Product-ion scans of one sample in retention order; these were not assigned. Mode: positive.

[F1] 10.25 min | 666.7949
[108.0802,17] / [115.0706,26] / [117.0877,100] / [157.1196,35] / [175.1284,52] / [186.1183,31] / [233.1730,52] / [235.1528,21] / [274.1782,17] / [337.1010,17] / [349.2647,16] / [389.2537,21] / [391.2345,22] / [405.2496,21] / [445.2778,18] / [447.2949,18] / [449.2769,20] / [505.3325,20] / [564.3791,16] / [565.3564,23] / [637.4076,15] / [651.4192,19]

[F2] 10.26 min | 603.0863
[117.0899,37] / [175.1308,55] / [186.1177,18] / [195.1454,21] / [197.1133,19] / [215.1463,18] / [216.9219,20] / [233.0238,17] / [233.1718,100] / [337.0948,18] / [365.1351,38] / [376.2367,22] / [389.2541,50] / [447.2934,40] / [448.3036,24] / [489.3247,19] / [491.3214,38] / [496.3220,18] / [505.3267,70] / [506.3332,19] / [549.3597,34] / [563.3768,42]

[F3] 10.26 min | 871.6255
[100.0782,15] / [117.0871,60] / [157.1186,52] / [159.1355,17] / [175.1294,98] / [186.1198,30] / [215.1421,38] / [233.1734,36] / [234.1761,17] / [244.1628,32] / [262.1937,30] / [291.2165,35] / [367.2707,15] / [389.2555,27] / [447.2956,27] / [505.3403,21] / [563.3739,23] / [621.4109,24] / [737.5078,21] / [868.6565,29] / [869.1448,20] / [871.6284,100]

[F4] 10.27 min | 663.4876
[115.0711,31] / [117.0859,100] / [133.0806,31] / [157.1180,48] / [172.1061,16] / [175.1282,76] / [176.1334,35] / [206.1326,22] / [233.1704,86] / [291.2130,25] / [311.2062,24] / [337.1049,16] / [375.2367,15] / [405.2495,31] / [447.2981,31] / [477.2971,32] / [491.3195,22] / [505.3309,23] / [563.3721,29] / [565.3531,18] / [607.3940,17] / [621.4178,23]

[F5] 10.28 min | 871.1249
[115.0728,26] / [117.0860,38] / [157.1189,55] / [175.1289,100] / [186.1190,31] / [215.1414,27] / [233.1726,75] / [244.1653,23] / [273.1873,39] / [291.2160,21] / [302.2074,44] / [349.2549,26] / [367.2661,22] / [389.2609,23] / [447.2930,32] / [563.3876,24] / [621.4267,23] / [679.4602,22] / [853.5981,24] / [868.6435,30] / [869.1566,27] / [871.1254,78]

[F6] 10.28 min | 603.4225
[108.0820,56] / [115.0732,26] / [117.0884,60] / [175.1291,77] / [179.1143,33] / [186.1199,38] / [233.1725,100] / [291.2124,46] / [337.1101,26] / [365.1355,25] / [371.2381,31] / [375.2348,68] / [389.2486,59] / [407.2914,29] / [431.2749,44] / [433.2779,39] / [447.2912,90] / [491.3117,58] / [505.3392,78] / [518.3365,25] / [549.3533,25] / [563.3750,52]

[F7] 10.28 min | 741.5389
[81.0639,13] / [99.0757,23] / [115.0712,48] / [117.0874,100] / [133.0841,18] / [157.1194,59] / [159.1331,16] / [175.1295,67] / [176.1333,19] / [197.1122,16] / [215.1598,16] / [233.1708,96] / [291.2187,25] / [309.2342,13] / [349.2583,28] / [438.2906,22] / [487.3178,12] / [505.3398,13] / [519.3345,12] / [525.3469,12] / [737.4904,17] / [738.5400,12]

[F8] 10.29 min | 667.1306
[87.0382,18] / [115.0727,69] / [117.0883,100] / [157.1182,46] / [175.1305,78] / [233.1723,97] / [291.2142,57] / [333.1844,18] / [337.1017,24] / [389.2533,54] / [433.2764,28] / [439.2774,21] / [447.2903,40] / [449.2697,23] / [463.2880,27] / [505.3398,21] / [526.3399,26] / [563.3770,20] / [565.3560,27] / [621.4174,26] / [623.4033,30] / [665.4410,19]

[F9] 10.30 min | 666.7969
[99.0768,28] / [115.0704,26] / [117.0880,66] / [133.0830,16] / [157.1189,48] / [175.1306,100] / [177.1076,23] / [186.1220,27] / [226.9501,16] / [233.1744,75] / [244.1612,17] / [291.2149,18] / [389.2507,38] / [391.2258,19] / [447.2946,44] / [449.2748,19] / [505.3376,48] / [507.3109,21] / [563.3789,29] / [565.3564,29] / [621.4141,29] / [623.3965,24]

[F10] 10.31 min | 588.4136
[117.0874,58] / [157.1196,34] / [175.1321,62] / [186.1193,36] / [215.1617,29] / [226.9480,32] / [233.1733,100] / [291.2101,24] / [313.1931,33] / [337.1025,36] / [389.2506,66] / [400.2752,29] / [438.2847,31] / [438.7867,24] / [447.3012,71] / [448.2967,33] / [487.3252,29] / [503.3123,35] / [505.3266,49] / [561.3604,24] / [563.3777,58] / [564.3809,23]

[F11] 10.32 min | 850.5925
[89.0553,14] / [99.0759,40] / [115.0719,44] / [117.0872,100] / [133.0819,12] / [157.1201,67] / [173.0934,14] / [175.1295,73] / [177.1035,15] / [215.1598,25] / [216.1626,15] / [226.9522,16] / [233.1708,74] / [349.2719,14] / [407.2997,16] / [426.3000,13] / [483.3013,14] / [522.3422,12] / [827.5379,12] / [848.6060,17] / [848.9706,13] / [850.5925,46]

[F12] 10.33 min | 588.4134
[99.0757,27] / [115.0714,33] / [117.0858,75] / [157.1187,66] / [175.1304,86] / [233.1734,70] / [244.1702,27] / [331.2094,36] / [337.1072,28] / [389.2530,71] / [409.2719,55] / [409.7661,24] / [445.2719,28] / [447.2959,100] / [448.2999,42] / [503.3201,29] / [505.3327,87] / [506.3393,40] / [525.3503,23] / [563.3791,71] / [564.3828,36] / [574.9002,24]

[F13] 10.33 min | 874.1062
[117.0868,29] / [175.1292,34] / [186.1196,19] / [215.1438,16] / [233.1716,24] / [273.1864,27] / [302.2053,25] / [302.7079,16] / [331.2285,18] / [389.2552,14] / [505.3350,25] / [559.5217,14] / [563.3727,18] / [621.4149,22] / [679.4571,19] / [737.5137,18] / [795.5488,14] / [853.5816,15] / [871.1230,37] / [871.6277,65] / [872.1334,35] / [874.1074,100]

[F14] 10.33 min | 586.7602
[115.0699,27] / [117.0870,81] / [157.1214,19] / [175.1283,57] / [176.1354,17] / [226.9477,19] / [233.1727,48] / [244.1644,18] / [273.1110,19] / [273.1878,29] / [291.2148,17] / [309.2234,20] / [389.2484,88] / [429.2781,20] / [438.2902,38] / [447.2896,84] / [467.3024,25] / [503.3141,18] / [505.3333,100] / [506.3317,19] / [525.3481,22] / [563.3777,69]

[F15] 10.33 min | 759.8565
[115.0723,25] / [117.0857,55] / [118.0919,15] / [133.0816,22] / [157.1192,39] / [175.1296,100] / [177.1101,21] / [186.1218,28] / [197.1125,16] / [233.1740,95] / [273.1837,15] / [291.2147,26] / [349.2570,18] / [389.2466,22] / [445.2327,44] / [549.3544,23] / [563.3545,17] / [611.3610,15] / [679.4607,18] / [737.4969,19] / [757.8822,20] / [759.8622,25]

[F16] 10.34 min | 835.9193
[115.0707,9] / [117.0888,49] / [133.0834,12] / [157.1198,28] / [173.1145,8] / [175.1299,100] / [177.1100,12] / [215.1629,8] / [233.1705,51] / [291.2100,10] / [349.2609,11] / [426.7938,8] / [482.3175,10] / [497.8287,8] / [545.3700,9] / [651.4340,10] / [673.4283,7] / [700.9726,7] / [732.5582,10] / [795.5500,8] / [833.9308,8] / [835.9236,19]

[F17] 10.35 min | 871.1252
[99.0771,21] / [117.0879,58] / [157.1176,41] / [175.1303,100] / [186.1211,50] / [215.1440,56] / [233.1724,68] / [244.1631,50] / [273.1855,39] / [291.2161,41] / [302.2046,35] / [360.2512,20] / [447.2917,30] / [505.3300,21] / [563.3794,32] / [621.4230,33] / [679.4570,23] / [737.4988,23] / [795.5453,25] / [868.6496,26] / [869.1510,36] / [871.1217,86]

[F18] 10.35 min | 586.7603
[99.0779,21] / [117.0865,84] / [157.1198,25] / [175.1303,42] / [176.1338,19] / [186.1233,21] / [215.1584,27] / [233.1738,68] / [313.1993,35] / [331.2062,50] / [371.2396,36] / [389.2504,76] / [409.2675,45] / [438.2818,24] / [445.2754,39] / [447.2936,100] / [467.3170,22] / [503.3129,21] / [505.3362,79] / [506.3471,27] / [563.3722,52] / [564.3806,24]

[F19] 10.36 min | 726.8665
[115.0726,23] / [117.0872,94] / [133.0817,31] / [157.1198,62] / [175.1309,100] / [176.1354,29] / [177.1135,21] / [185.1153,14] / [191.1270,14] / [233.1712,74] / [234.1753,14] / [273.1854,17] / [291.2148,53] / [337.1037,23] / [355.2297,19] / [435.2574,18] / [505.3320,17] / [507.3116,14] / [579.3787,15] / [637.4175,14] / [695.4572,16] / [697.4363,14]

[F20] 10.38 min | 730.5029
[99.0765,35] / [101.0915,16] / [115.0710,42] / [117.0870,97] / [133.0830,23] / [157.1189,51] / [175.1304,83] / [177.1100,19] / [192.1591,19] / [197.1093,14] / [215.1614,14] / [233.1699,100] / [234.1732,20] / [291.2169,30] / [389.2516,20] / [419.2603,17] / [476.3033,22] / [490.8158,17] / [593.3730,14] / [679.4624,17] / [681.4389,21] / [726.4974,15]

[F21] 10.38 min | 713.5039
[99.0760,23] / [108.0818,17] / [115.0682,20] / [117.0873,100] / [133.0842,20] / [157.1195,53] / [165.0997,15] / [175.1309,94] / [206.1404,14] / [215.1660,15] / [231.1550,16] / [233.1722,59] / [291.2102,26] / [313.1964,17] / [337.1085,17] / [339.2383,15] / [349.2535,23] / [389.2515,16] / [447.2896,15] / [507.3161,16] / [612.4131,14] / [696.4702,19]

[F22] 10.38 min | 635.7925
[99.0774,22] / [115.0696,35] / [117.0863,100] / [157.1210,44] / [175.1309,57] / [226.9498,41] / [233.1719,80] / [263.1800,20] / [273.2041,19] / [361.2162,21] / [389.2448,43] / [410.2699,21] / [419.2600,21] / [447.2981,38] / [477.3025,24] / [478.3099,23] / [503.3216,17] / [505.3396,26] / [535.3409,20] / [541.3846,19] / [563.3723,60] / [607.3963,16]

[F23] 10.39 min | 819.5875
[87.0381,15] / [99.0764,28] / [101.0930,14] / [115.0705,27] / [117.0872,77] / [133.0824,23] / [157.1184,100] / [175.1291,95] / [195.1220,14] / [197.1149,14] / [226.9512,17] / [233.1712,60] / [234.1773,40] / [283.1744,16] / [291.2177,33] / [349.2584,19] / [439.2842,14] / [487.3099,14] / [491.3260,13] / [795.5281,13] / [797.5374,15] / [811.5325,13]

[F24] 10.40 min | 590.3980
[117.0888,41] / [158.9596,12] / [186.1220,14] / [216.9182,14] / [233.1705,19] / [273.1821,12] / [313.1956,14] / [337.1055,18] / [371.2405,13] / [389.2519,23] / [438.2853,20] / [447.2901,58] / [448.2993,12] / [496.8255,13] / [505.3304,31] / [506.3367,15] / [525.3608,13] / [563.3783,30] / [564.3950,12] / [587.5541,65] / [588.5524,41] / [590.3957,100]

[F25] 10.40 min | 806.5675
[99.0737,28] / [115.0692,37] / [117.0864,80] / [133.0831,35] / [157.1180,62] / [159.1338,33] / [166.1241,16] / [175.1295,100] / [177.1113,16] / [186.1194,17] / [218.1222,15] / [226.9476,17] / [233.1726,42] / [291.2142,16] / [339.2335,15] / [349.2627,18] / [483.2884,15] / [509.3010,14] / [590.4096,16] / [605.4325,15] / [804.5829,15] / [806.5587,22]

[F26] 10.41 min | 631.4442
[99.0721,14] / [115.0693,23] / [117.0885,100] / [157.1207,22] / [175.1298,53] / [215.1447,19] / [223.1498,13] / [226.9489,18] / [233.1719,43] / [291.2131,20] / [313.1951,16] / [331.2079,12] / [337.1002,18] / [377.2033,14] / [425.2661,14] / [425.3076,13] / [447.2890,13] / [505.3413,17] / [535.3584,20] / [563.3785,15] / [628.7455,30] / [629.0800,18]

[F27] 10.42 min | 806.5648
[87.0392,19] / [99.0770,38] / [115.0702,42] / [117.0871,82] / [133.0799,31] / [151.0855,20] / [157.1195,43] / [173.1151,17] / [175.1299,100] / [177.1146,15] / [195.1209,17] / [215.1586,24] / [233.1727,79] / [235.1562,22] / [291.2127,36] / [307.2164,17] / [309.2239,14] / [349.2556,22] / [393.2141,14] / [407.2994,15] / [561.3703,14] / [806.5729,32]

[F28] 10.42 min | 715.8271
[99.0754,39] / [115.0715,23] / [117.0855,78] / [157.1189,31] / [175.1306,100] / [177.1146,17] / [233.1712,69] / [253.1561,20] / [273.2025,16] / [281.1897,16] / [291.2134,45] / [349.2547,16] / [361.2135,22] / [391.2298,16] / [463.2916,20] / [505.3299,26] / [521.3232,19] / [621.4229,26] / [679.4626,18] / [696.4569,18] / [709.4720,16] / [711.4448,17]

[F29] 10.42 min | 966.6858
[99.0760,17] / [115.0716,23] / [159.1354,21] / [175.1316,18] / [187.1287,18] / [215.1400,19] / [226.9551,16] / [233.1738,36] / [252.1617,16] / [291.2130,17] / [339.2127,14] / [354.2573,14] / [407.3013,20] / [447.2939,13] / [542.8614,15] / [579.3750,13] / [690.5016,15] / [753.5108,15] / [963.6979,46] / [964.2070,26] / [964.7023,34] / [966.6860,100]

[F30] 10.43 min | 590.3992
[117.0872,11] / [175.1282,24] / [190.0109,8] / [215.1606,9] / [233.1704,16] / [244.1620,15] / [291.2140,8] / [337.0961,14] / [389.2516,40] / [390.2451,11] / [408.2565,9] / [409.2676,14] / [438.2881,13] / [447.2922,36] / [448.2956,9] / [505.3300,28] / [563.3740,28] / [564.3813,11] / [583.9010,9] / [587.5482,56] / [588.5551,27] / [590.3979,100]

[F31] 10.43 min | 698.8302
[99.0774,27] / [101.0904,19] / [115.0716,45] / [117.0861,100] / [133.0790,25] / [157.1191,40] / [175.1294,86] / [191.1316,18] / [215.1569,26] / [226.9471,23] / [233.1762,66] / [291.2097,29] / [349.2506,21] / [419.2550,29] / [447.2907,20] / [504.3346,25] / [521.3245,20] / [603.4052,22] / [623.3936,19] / [653.4297,18] / [679.4461,27] / [695.4467,19]

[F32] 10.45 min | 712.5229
[99.0766,32] / [115.0720,50] / [117.0858,54] / [133.0810,15] / [157.1183,42] / [166.1225,17] / [175.1302,100] / [177.1109,27] / [186.1221,29] / [215.1623,15] / [233.1730,63] / [234.1778,13] / [273.1858,13] / [283.1745,16] / [291.2156,23] / [341.2123,15] / [349.2536,21] / [365.1378,17] / [366.1370,32] / [367.1365,15] / [389.2571,13] / [653.4147,13]

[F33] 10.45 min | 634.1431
[115.0736,29] / [117.0879,44] / [157.1170,29] / [175.1301,100] / [186.1251,19] / [197.1144,16] / [215.1609,14] / [226.9480,31] / [233.1720,58] / [234.1735,16] / [263.1864,21] / [291.2162,21] / [337.1053,25] / [361.2201,21] / [389.2494,34] / [419.2586,24] / [447.2884,39] / [505.3279,22] / [535.3459,19] / [563.3727,19] / [593.3890,18] / [621.4185,21]

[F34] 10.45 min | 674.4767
[99.0770,7] / [117.0862,17] / [133.0821,17] / [135.0964,7] / [157.1197,23] / [159.1367,6] / [175.1279,28] / [216.9182,6] / [226.9483,11] / [233.1750,21] / [251.1853,6] / [291.2154,12] / [302.1953,6] / [337.1033,34] / [349.2578,7] / [365.1342,100] / [389.2545,7] / [447.2977,6] / [535.3064,9] / [545.3826,6] / [583.9161,6] / [607.4568,6]

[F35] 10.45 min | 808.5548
[87.0370,46] / [99.0744,21] / [115.0720,35] / [117.0869,64] / [133.0837,29] / [157.1189,52] / [159.1339,21] / [166.1250,19] / [175.1297,100] / [215.1595,37] / [233.1746,81] / [238.1457,21] / [244.1636,31] / [291.2198,29] / [297.1903,29] / [349.2527,29] / [375.2348,22] / [504.3132,21] / [806.2370,26] / [806.5743,23] / [806.9123,27] / [808.5582,36]

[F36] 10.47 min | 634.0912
[115.0610,20] / [117.0774,100] / [157.1058,51] / [175.1155,62] / [177.0975,24] / [186.1035,23] / [226.9304,20] / [233.1520,46] / [291.1954,39] / [337.0729,19] / [380.2146,21] / [387.2089,18] / [389.2154,20] / [419.2255,21] / [447.2558,49] / [477.2608,43] / [505.2917,22] / [535.3017,19] / [563.3283,48] / [593.3390,21] / [621.3634,19] / [622.3762,17]

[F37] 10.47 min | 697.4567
[115.0633,36] / [117.0784,88] / [133.0703,25] / [173.0986,15] / [175.1150,100] / [195.1062,15] / [215.1461,28] / [226.9304,17] / [233.1533,66] / [234.1555,21] / [291.1954,19] / [337.0715,14] / [347.1748,16] / [349.2344,20] / [359.2244,15] / [381.0800,16] / [389.2104,15] / [405.2149,16] / [410.2220,20] / [465.2994,14] / [477.2689,19] / [695.4004,27]

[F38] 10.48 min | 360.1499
[77.0279,3] / [105.0213,100] / [106.0235,3] / [107.0232,4] / [149.0915,4] / [163.0595,48] / [164.0638,10]

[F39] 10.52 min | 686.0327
[101.0771,16] / [115.0520,12] / [117.0676,54] / [133.0608,18] / [157.0938,56] / [172.0768,11] / [175.1023,100] / [176.1057,13] / [177.0845,15] / [186.0902,12] / [233.1342,58] / [291.1690,14] / [360.1892,11] / [420.1919,13] / [447.2184,15] / [485.2552,12] / [491.2424,12] / [563.2846,16] / [621.3480,12] / [651.3182,20] / [659.0044,12] / [679.3459,22]

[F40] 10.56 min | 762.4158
[87.0284,25] / [99.0615,19] / [101.0760,17] / [115.0509,22] / [117.0694,75] / [133.0615,35] / [157.0936,40] / [159.1083,19] / [175.1010,100] / [177.0842,18] / [215.1236,24] / [233.1347,58] / [291.1678,35] / [432.2123,17] / [438.2234,17] / [445.1562,30] / [709.3505,20] / [719.4106,27] / [759.7335,34] / [760.0577,22] / [760.3881,17] / [762.4145,21]

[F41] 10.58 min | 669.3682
[115.0516,35] / [117.0688,68] / [133.0613,15] / [137.0777,17] / [157.0927,40] / [175.1013,100] / [191.0940,16] / [206.1019,15] / [215.1264,17] / [216.8883,16] / [223.1183,17] / [226.9085,35] / [233.1344,48] / [302.1581,23] / [349.2077,29] / [447.2189,17] / [505.2510,18] / [579.2996,15] / [621.3164,21] / [637.3116,22] / [651.3265,15] / [667.3528,17]

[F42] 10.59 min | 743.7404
[115.0517,37] / [117.0680,78] / [137.0810,29] / [157.0754,26] / [157.0939,62] / [175.1008,100] / [176.1054,26] / [186.0901,45] / [215.1136,28] / [233.1342,73] / [244.1209,34] / [291.1682,58] / [389.1877,31] / [438.2151,25] / [447.2250,23] / [505.2489,47] / [563.2858,41] / [621.3222,37] / [622.3204,29] / [679.3491,42] / [680.3561,25] / [737.3846,28]

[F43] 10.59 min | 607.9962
[115.0531,26] / [117.0676,96] / [118.0698,25] / [157.0927,40] / [158.9375,24] / [175.1018,92] / [176.1038,29] / [226.9127,66] / [233.1335,100] / [291.1685,33] / [313.1482,42] / [337.0474,40] / [389.1846,76] / [409.1991,25] / [447.2221,85] / [448.2188,33] / [467.7345,27] / [505.2494,79] / [506.2651,41] / [554.2786,25] / [561.2899,25] / [563.2838,60]

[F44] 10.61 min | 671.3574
[115.0522,31] / [117.0672,100] / [133.0640,18] / [157.0941,47] / [175.1012,84] / [186.0898,23] / [233.1333,65] / [255.1106,20] / [291.1682,30] / [349.1991,16] / [357.2275,25] / [375.1667,16] / [389.1848,18] / [405.1778,23] / [447.2227,20] / [463.2098,16] / [477.2219,17] / [505.2547,25] / [521.2496,21] / [607.3134,17] / [620.3139,16] / [621.3240,21]

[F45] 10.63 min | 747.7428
[115.0528,20] / [117.0676,83] / [133.0628,33] / [157.0947,34] / [175.1012,73] / [176.1005,17] / [186.0887,15] / [226.9107,19] / [233.1345,100] / [234.1357,23] / [291.1677,25] / [303.1271,19] / [365.0714,20] / [389.1814,20] / [432.2080,17] / [709.3561,19] / [725.3493,17] / [744.7186,40] / [745.0588,65] / [745.3870,61] / [745.7126,25] / [745.7595,15]

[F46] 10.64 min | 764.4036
[99.0604,23] / [115.0521,27] / [117.0685,100] / [133.0610,25] / [157.0921,52] / [175.1001,64] / [177.0824,21] / [215.1042,17] / [217.0877,16] / [226.9129,17] / [233.1340,92] / [234.1394,17] / [249.1270,16] / [253.1206,16] / [291.1678,33] / [361.1669,17] / [419.1883,16] / [424.2024,18] / [523.2252,19] / [623.2989,19] / [637.3246,16] / [762.4127,17]

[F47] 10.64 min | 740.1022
[99.0606,18] / [115.0505,26] / [117.0685,100] / [157.0929,50] / [175.1010,61] / [186.0897,24] / [195.1151,24] / [215.1080,19] / [233.1347,74] / [273.1361,18] / [291.1713,32] / [302.1564,30] / [349.1974,22] / [389.1863,25] / [429.2154,20] / [447.2218,38] / [505.2580,43] / [563.2839,27] / [564.2924,17] / [621.3173,26] / [679.3486,35] / [737.3781,32]

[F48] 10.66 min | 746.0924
[99.0596,35] / [115.0525,39] / [117.0674,91] / [157.0922,75] / [175.1017,86] / [176.1024,23] / [186.0915,34] / [215.1070,48] / [233.1343,100] / [291.1678,33] / [389.1826,28] / [409.1926,21] / [438.2144,25] / [438.7194,21] / [467.2346,24] / [468.2366,31] / [496.2529,30] / [505.2503,24] / [506.2515,19] / [679.3544,21] / [737.3908,25] / [739.3785,20]

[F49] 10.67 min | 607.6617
[115.0526,33] / [117.0673,40] / [157.0910,25] / [175.1026,62] / [186.0925,33] / [226.9112,23] / [233.1355,60] / [234.1331,21] / [291.1680,39] / [313.1477,25] / [331.1516,32] / [337.0493,40] / [371.1769,32] / [389.1893,83] / [409.2036,24] / [429.2132,27] / [447.2199,96] / [467.2339,24] / [496.2513,24] / [505.2545,100] / [563.2877,71] / [564.2928,21]

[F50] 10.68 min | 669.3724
[99.0590,15] / [115.0522,24] / [117.0675,51] / [157.0935,65] / [175.1018,100] / [186.0912,30] / [226.9147,15] / [233.1362,51] / [234.1392,14] / [244.1231,17] / [291.1660,32] / [347.1451,18] / [349.1949,13] / [389.1895,19] / [405.1850,16] / [447.2186,22] / [463.2145,19] / [505.2549,20] / [521.2531,19] / [563.2863,22] / [579.2834,15] / [665.3415,18]

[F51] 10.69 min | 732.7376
[89.0394,17] / [115.0528,38] / [117.0675,55] / [133.0618,34] / [157.0946,41] / [158.0968,19] / [173.0865,23] / [175.1009,88] / [176.1041,24] / [191.0904,19] / [233.1340,100] / [282.1604,18] / [291.1700,30] / [349.1996,18] / [362.8619,22] / [389.1946,20] / [437.2422,20] / [505.2566,18] / [577.2858,18] / [651.3270,17] / [695.3369,18] / [709.3585,18]

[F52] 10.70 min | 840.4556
[87.0251,23] / [99.0597,30] / [117.0694,39] / [157.0956,80] / [175.1042,36] / [176.1049,20] / [233.1329,100] / [250.1552,14] / [291.1651,44] / [349.1959,29] / [430.8441,30] / [490.2377,15] / [496.2417,14] / [497.2351,15] / [621.3241,16] / [739.3798,15] / [795.4113,19] / [820.4197,15] / [837.7668,28] / [838.1019,14] / [838.4520,17] / [840.4626,18]

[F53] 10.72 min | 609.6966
[117.0762,17] / [175.1154,14] / [186.1041,13] / [215.1260,9] / [233.1545,22] / [313.1695,12] / [331.1797,11] / [337.0768,16] / [351.1952,9] / [380.2134,18] / [389.2172,27] / [390.2207,10] / [409.2323,13] / [438.2496,9] / [447.2528,28] / [448.2540,10] / [467.2657,16] / [503.2799,9] / [505.2885,17] / [563.3285,18] / [564.3306,8] / [609.6964,100]

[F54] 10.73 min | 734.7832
[108.0741,17] / [115.0691,20] / [117.0762,100] / [157.1052,45] / [175.1156,89] / [191.1106,20] / [215.1422,25] / [233.1524,62] / [273.1582,36] / [283.1475,18] / [291.1914,31] / [309.2031,16] / [349.2279,23] / [365.1051,22] / [389.2208,16] / [477.2684,17] / [579.3206,16] / [621.3497,16] / [623.3420,21] / [651.3761,26] / [679.4031,28] / [723.4224,18]

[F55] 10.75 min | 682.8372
[117.0859,6] / [175.1300,11] / [233.1710,10] / [235.1532,3] / [337.1025,48] / [338.1062,14] / [339.1090,4] / [365.1343,100] / [366.1360,37] / [367.1369,7]

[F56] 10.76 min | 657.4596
[115.0714,33] / [117.0869,83] / [157.1174,52] / [175.1306,67] / [177.1148,22] / [197.1077,22] / [233.1732,100] / [263.1829,22] / [313.1974,38] / [361.2152,27] / [389.2459,32] / [395.2495,26] / [419.2558,21] / [447.2877,50] / [477.3036,26] / [505.3268,35] / [535.3439,42] / [540.8554,22] / [563.3788,36] / [593.3833,57] / [621.4183,29] / [651.4312,41]

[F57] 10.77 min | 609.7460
[117.0872,16] / [175.1315,18] / [215.1407,14] / [226.9475,13] / [233.1739,17] / [291.2180,11] / [313.1967,11] / [331.2067,12] / [337.1049,20] / [389.2517,37] / [409.2608,10] / [409.7637,15] / [438.2838,10] / [447.2906,35] / [448.2924,16] / [467.3099,11] / [503.3166,13] / [505.3340,46] / [561.3544,11] / [563.3757,32] / [564.3829,13] / [609.7435,100]

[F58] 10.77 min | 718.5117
[99.0748,28] / [108.0855,20] / [115.0725,35] / [117.0867,80] / [118.0939,23] / [133.0825,32] / [157.1175,40] / [175.1308,81] / [177.1086,22] / [233.1722,100] / [263.1872,30] / [273.1844,18] / [291.2223,24] / [337.1021,33] / [347.1960,23] / [389.2432,31] / [403.2437,29] / [432.2758,24] / [453.2863,18] / [477.2979,22] / [505.3232,23] / [716.8444,18]

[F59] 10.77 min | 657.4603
[115.0726,25] / [117.0864,74] / [175.1314,100] / [186.1199,30] / [233.1720,98] / [234.1754,25] / [244.1604,30] / [273.1866,31] / [291.2149,24] / [338.1047,26] / [361.2193,38] / [371.2351,29] / [389.2504,38] / [419.2578,45] / [447.2916,56] / [477.2996,34] / [505.3342,25] / [535.3362,45] / [563.3705,42] / [593.3846,46] / [621.4186,32] / [651.4281,38]

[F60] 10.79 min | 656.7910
[99.0751,46] / [115.0717,50] / [117.0875,89] / [157.1185,51] / [175.1288,100] / [186.1213,44] / [233.1699,87] / [291.2154,39] / [337.1010,40] / [338.1075,67] / [339.1078,79] / [361.2180,37] / [389.2515,40] / [419.2591,49] / [424.2690,38] / [447.2892,42] / [477.3076,44] / [505.3326,54] / [535.3430,45] / [563.3724,63] / [621.4148,49] / [651.4283,37]

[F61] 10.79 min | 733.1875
[99.0770,20] / [115.0699,29] / [117.0857,50] / [133.0813,22] / [157.1178,42] / [158.1220,16] / [175.1288,100] / [177.1088,18] / [186.1198,16] / [233.1719,86] / [291.2112,28] / [349.2566,15] / [362.9313,15] / [363.1948,15] / [407.2999,15] / [447.2919,16] / [505.3326,15] / [593.3868,14] / [621.4206,17] / [623.3885,13] / [679.4594,15] / [681.4367,13]

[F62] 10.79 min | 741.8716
[99.0760,19] / [115.0700,27] / [117.0868,69] / [137.1041,17] / [157.1182,50] / [175.1293,100] / [186.1227,23] / [233.1721,82] / [244.1620,29] / [273.1845,25] / [291.2162,21] / [349.2558,23] / [389.2525,23] / [407.2980,18] / [447.2927,42] / [467.3041,20] / [505.3389,27] / [563.3747,33] / [621.4224,28] / [679.4615,37] / [737.4996,41] / [738.4905,18]

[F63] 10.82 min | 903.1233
[99.0763,18] / [115.0708,18] / [117.0861,25] / [157.1173,22] / [175.1288,24] / [215.1616,13] / [233.1731,16] / [244.1652,13] / [273.1852,14] / [447.2951,17] / [505.3324,21] / [561.3618,14] / [563.3691,12] / [621.4293,18] / [679.4670,19] / [680.4661,12] / [737.4998,30] / [795.5428,14] / [900.1533,34] / [900.6506,72] / [901.1422,39] / [903.1227,100]

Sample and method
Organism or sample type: Mus musculus
Acquired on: maXis
Material: feces
Strain: C57BL/6NHsd
Dataset: Letrozole Treated Mice Fecal Metabolome
Repository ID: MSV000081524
